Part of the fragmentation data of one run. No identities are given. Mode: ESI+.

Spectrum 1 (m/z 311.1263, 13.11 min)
142.939[100]
175.034[28]
191.167[3]
217.839[14]
303.340[5]
311.126[45]

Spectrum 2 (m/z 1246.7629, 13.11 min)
90.977[23]
158.964[39]
226.952[100]
294.938[6]
362.926[28]
430.914[31]
498.902[10]
566.888[5]

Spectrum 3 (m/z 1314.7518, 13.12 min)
90.977[17]
158.964[30]
217.179[3]
226.952[100]
294.939[6]
362.926[30]
430.914[36]
498.901[13]
566.887[7]

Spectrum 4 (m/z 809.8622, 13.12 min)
62.982[13]
90.977[72]
129.988[89]
158.964[64]
197.975[23]
226.951[83]
265.962[100]
365.681[8]
401.934[11]
568.157[9]

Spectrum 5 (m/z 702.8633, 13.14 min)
90.977[66]
158.964[60]
226.951[100]
362.926[5]

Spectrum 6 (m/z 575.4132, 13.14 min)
63.934[5]
69.035[5]
74.097[7]
117.135[5]
303.306[11]
303.349[15]
546.814[5]
575.414[100]

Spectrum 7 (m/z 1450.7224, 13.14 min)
158.964[26]
226.952[100]
294.939[5]
303.341[5]
362.926[31]
430.914[33]
498.898[13]
566.887[13]
634.874[6]
702.855[3]

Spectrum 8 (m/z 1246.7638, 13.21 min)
90.977[22]
158.964[34]
226.951[100]
294.939[6]
303.329[4]
362.926[29]
430.914[34]
498.900[10]
566.890[5]

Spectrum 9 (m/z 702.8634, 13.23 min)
90.977[71]
158.964[62]
226.951[100]
362.927[5]

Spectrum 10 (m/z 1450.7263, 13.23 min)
158.964[28]
226.951[100]
294.939[7]
303.336[7]
362.926[32]
430.914[33]
498.900[15]
566.888[14]
634.872[5]
702.864[6]

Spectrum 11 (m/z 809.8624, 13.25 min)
62.982[8]
90.977[56]
129.988[75]
158.964[50]
197.976[20]
226.952[81]
265.962[100]
401.939[7]
518.098[5]
758.026[6]

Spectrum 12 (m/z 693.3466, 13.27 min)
77.036[4]
77.042[2]
90.977[2]
217.156[4]
461.286[5]
479.297[3]
573.398[23]
581.379[2]
675.408[11]
693.339[100]

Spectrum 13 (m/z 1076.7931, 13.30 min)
90.977[53]
158.964[49]
222.206[4]
226.952[100]
254.133[4]
362.927[28]
420.797[4]
430.914[17]
498.900[5]
566.889[5]

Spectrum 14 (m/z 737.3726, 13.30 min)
74.097[15]
81.928[4]
90.977[8]
158.964[8]
226.952[7]
303.336[6]
397.727[2]
482.214[2]
617.425[27]
737.373[100]

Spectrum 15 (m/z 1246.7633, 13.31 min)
90.977[21]
158.964[35]
226.951[100]
294.939[7]
303.337[4]
362.926[28]
430.913[30]
498.902[9]
566.884[5]

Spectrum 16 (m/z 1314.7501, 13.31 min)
90.977[18]
158.964[30]
226.952[100]
294.940[6]
362.926[30]
430.914[36]
498.900[12]
566.886[9]
634.876[3]

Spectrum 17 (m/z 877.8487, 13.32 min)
90.977[47]
129.988[70]
158.964[48]
197.975[19]
226.952[100]
265.963[99]
303.304[9]
303.344[13]
362.924[20]
401.938[15]

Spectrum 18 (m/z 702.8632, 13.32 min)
90.977[65]
158.964[59]
226.951[100]
362.926[5]

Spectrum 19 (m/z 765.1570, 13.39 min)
55.068[6]
85.033[6]
90.977[9]
303.316[26]
326.046[7]
407.891[6]
429.878[6]
722.859[6]
765.159[100]

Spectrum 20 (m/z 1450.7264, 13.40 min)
158.964[28]
226.952[100]
294.937[5]
362.926[31]
430.914[35]
498.902[14]
566.888[14]
634.871[5]
702.861[4]

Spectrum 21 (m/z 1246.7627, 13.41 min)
90.977[21]
158.964[33]
226.952[100]
294.939[6]
362.926[26]
430.914[30]
498.900[9]
566.892[5]
634.875[3]

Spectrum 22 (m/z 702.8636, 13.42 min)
90.977[63]
158.964[59]
226.952[100]
362.926[6]

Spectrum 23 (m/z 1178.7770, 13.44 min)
90.977[26]
158.964[36]
217.840[4]
226.952[100]
294.939[5]
362.927[26]
430.914[29]
498.901[6]
566.890[3]

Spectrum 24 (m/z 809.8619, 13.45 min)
62.983[10]
90.977[66]
113.938[6]
129.988[76]
158.964[53]
197.975[15]
226.951[79]
265.962[100]
303.323[18]
710.253[7]

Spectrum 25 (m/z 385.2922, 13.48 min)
64.978[5]
90.977[5]
100.965[4]
123.022[4]
385.292[100]

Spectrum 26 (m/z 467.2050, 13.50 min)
51.910[4]
62.982[27]
198.965[85]
224.944[3]
242.955[41]
311.090[47]
355.080[77]
399.181[5]
467.205[100]

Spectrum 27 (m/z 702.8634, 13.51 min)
90.977[72]
158.964[61]
226.951[100]
362.926[6]

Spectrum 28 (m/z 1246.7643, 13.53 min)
90.977[19]
158.964[29]
226.951[100]
294.940[5]
362.926[28]
430.914[34]
467.205[9]
498.899[8]
566.888[4]

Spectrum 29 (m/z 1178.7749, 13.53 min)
90.977[26]
158.964[37]
226.951[100]
294.938[5]
362.926[28]
430.914[26]
467.204[9]
498.897[5]
566.887[3]

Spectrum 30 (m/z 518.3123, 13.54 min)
57.070[6]
71.086[7]
74.097[36]
202.962[81]
220.973[100]
235.129[5]
243.987[4]
303.315[8]
333.096[21]
445.223[7]

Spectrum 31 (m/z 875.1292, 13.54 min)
198.965[14]
242.955[7]
311.090[10]
355.080[18]
467.205[100]

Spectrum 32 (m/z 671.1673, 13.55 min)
51.910[4]
62.982[5]
198.965[28]
242.955[12]
311.090[17]
355.080[27]
467.205[100]

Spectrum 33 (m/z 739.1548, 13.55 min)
51.910[4]
62.982[4]
198.965[22]
242.955[11]
311.090[14]
355.080[23]
467.205[100]

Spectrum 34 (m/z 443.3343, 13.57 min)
71.958[2]
74.955[3]
142.939[3]
303.335[11]
443.335[100]

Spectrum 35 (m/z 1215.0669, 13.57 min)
198.965[6]
226.952[3]
242.954[4]
311.090[6]
355.079[10]
467.205[100]
507.197[4]
603.180[16]

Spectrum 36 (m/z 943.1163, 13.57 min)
198.965[11]
242.954[6]
311.090[9]
355.080[15]
467.205[100]

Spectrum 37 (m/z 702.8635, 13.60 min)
90.977[77]
158.964[65]
226.951[100]
362.926[5]

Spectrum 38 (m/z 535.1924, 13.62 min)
51.911[4]
62.982[11]
198.965[43]
242.953[19]
303.316[10]
311.089[24]
355.080[42]
399.180[5]
445.152[3]
467.205[100]

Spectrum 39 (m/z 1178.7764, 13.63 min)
90.977[25]
158.964[37]
226.952[100]
294.939[6]
362.926[28]
430.914[25]
498.902[6]
566.885[3]

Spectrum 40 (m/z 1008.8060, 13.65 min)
90.977[55]
158.964[51]
226.951[100]
226.976[6]
309.133[4]
362.924[19]
430.912[19]
441.262[4]
468.205[4]
566.883[4]

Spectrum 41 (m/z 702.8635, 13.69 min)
90.977[68]
158.964[62]
226.951[100]
362.926[5]

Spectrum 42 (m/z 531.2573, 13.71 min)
59.027[4]
90.977[8]
142.939[9]
158.964[3]
190.970[2]
226.952[2]
303.323[3]
411.308[12]
451.298[4]
531.257[100]

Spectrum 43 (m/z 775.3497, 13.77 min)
303.322[11]
587.415[17]
650.446[5]
707.363[100]

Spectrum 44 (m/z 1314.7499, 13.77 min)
90.977[17]
158.964[30]
226.951[100]
294.940[5]
362.926[28]
430.914[34]
498.901[10]
566.888[8]

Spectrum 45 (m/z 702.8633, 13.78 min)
90.977[71]
158.964[63]
226.952[100]
362.925[5]

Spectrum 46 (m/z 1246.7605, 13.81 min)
90.977[23]
158.964[35]
226.952[100]
294.938[6]
362.926[29]
430.914[32]
498.902[9]
566.888[5]

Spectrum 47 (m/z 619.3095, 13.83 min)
142.939[4]
265.102[3]
293.220[2]
320.309[2]
499.361[23]
619.308[100]

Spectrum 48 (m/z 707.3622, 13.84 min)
58.065[4]
71.071[4]
282.695[4]
303.336[5]
464.288[4]
502.351[4]
587.416[23]
604.892[4]
675.408[7]
707.358[100]

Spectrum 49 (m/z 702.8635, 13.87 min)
90.977[75]
158.964[62]
226.951[100]
294.938[4]
362.926[5]

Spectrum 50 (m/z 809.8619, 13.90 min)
62.982[8]
90.977[66]
129.988[97]
158.964[60]
197.975[24]
226.951[84]
265.963[100]
303.329[21]
674.954[6]
756.648[6]

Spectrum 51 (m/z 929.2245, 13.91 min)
78.951[5]
90.977[6]
158.964[7]
226.952[6]
270.976[6]
303.307[13]
303.345[11]
486.480[6]
929.224[100]

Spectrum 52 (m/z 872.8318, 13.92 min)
90.977[86]
118.081[4]
158.964[61]
160.000[5]
226.951[100]
303.311[6]
303.344[7]
362.924[23]
414.025[4]
430.912[17]

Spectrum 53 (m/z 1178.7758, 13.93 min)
90.977[27]
158.964[38]
226.952[100]
294.938[6]
362.926[29]
430.914[31]
498.902[7]
566.889[4]

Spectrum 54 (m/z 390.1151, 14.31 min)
116.861[4]
172.895[3]
189.201[3]
235.966[3]
266.999[6]
269.014[4]
283.030[100]
283.065[7]
285.046[57]
301.042[11]

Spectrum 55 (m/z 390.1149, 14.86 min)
266.999[5]
267.035[3]
269.016[6]
283.030[100]
285.046[61]
301.041[8]

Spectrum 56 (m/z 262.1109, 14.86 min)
73.047[47]
91.058[53]
178.785[4]
198.140[3]
221.085[13]
239.095[100]

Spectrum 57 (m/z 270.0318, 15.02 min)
54.235[63]
54.513[63]
58.309[68]
64.580[77]
91.058[100]
96.281[83]
160.365[72]
185.933[78]
224.342[75]
224.364[70]

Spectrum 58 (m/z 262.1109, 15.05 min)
73.047[47]
91.058[55]
221.085[13]
239.095[100]

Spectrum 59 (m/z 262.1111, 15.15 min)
73.047[45]
91.058[52]
139.971[3]
221.084[12]
239.095[100]

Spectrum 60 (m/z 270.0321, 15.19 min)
73.047[100]
75.044[69]
91.058[63]
140.139[43]
224.039[60]

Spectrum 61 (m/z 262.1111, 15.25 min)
73.047[50]
91.058[57]
198.939[3]
219.954[9]
221.085[11]
235.160[4]
239.095[100]

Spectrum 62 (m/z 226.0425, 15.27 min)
125.124[5]
126.051[5]
147.948[6]
226.043[100]

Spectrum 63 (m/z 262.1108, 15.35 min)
73.047[54]
91.058[54]
221.084[13]
239.095[100]

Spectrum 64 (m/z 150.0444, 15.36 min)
67.030[100]
68.027[12]
68.033[61]
68.050[12]
96.045[5]
109.076[79]
124.039[4]
150.045[7]

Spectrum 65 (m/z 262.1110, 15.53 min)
73.047[51]
91.058[54]
221.084[11]
239.095[100]

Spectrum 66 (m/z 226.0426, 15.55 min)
58.503[5]
69.190[5]
79.611[6]
107.195[6]
130.482[6]
165.811[6]
224.357[7]
226.043[100]

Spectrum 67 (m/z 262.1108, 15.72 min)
73.047[42]
91.058[49]
221.085[13]
239.067[3]
239.095[100]

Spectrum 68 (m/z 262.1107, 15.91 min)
73.047[50]
91.058[48]
221.085[10]
239.095[100]

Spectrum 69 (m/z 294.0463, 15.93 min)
219.777[24]
221.140[9]
267.000[8]
268.982[12]
269.014[100]
271.031[29]
284.025[20]
285.010[40]
287.023[7]
294.047[12]

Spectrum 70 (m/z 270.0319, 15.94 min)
61.946[49]
73.048[99]
75.045[65]
77.041[54]
91.058[71]
95.960[49]
109.921[57]
267.999[100]

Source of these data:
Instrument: Q Exactive HF
Preparation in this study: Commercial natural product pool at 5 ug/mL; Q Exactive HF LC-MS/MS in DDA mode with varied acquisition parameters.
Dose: 5 ug/mL
Method: DDA, AGC target 1E5
Material: commercial natural products pool
Dataset: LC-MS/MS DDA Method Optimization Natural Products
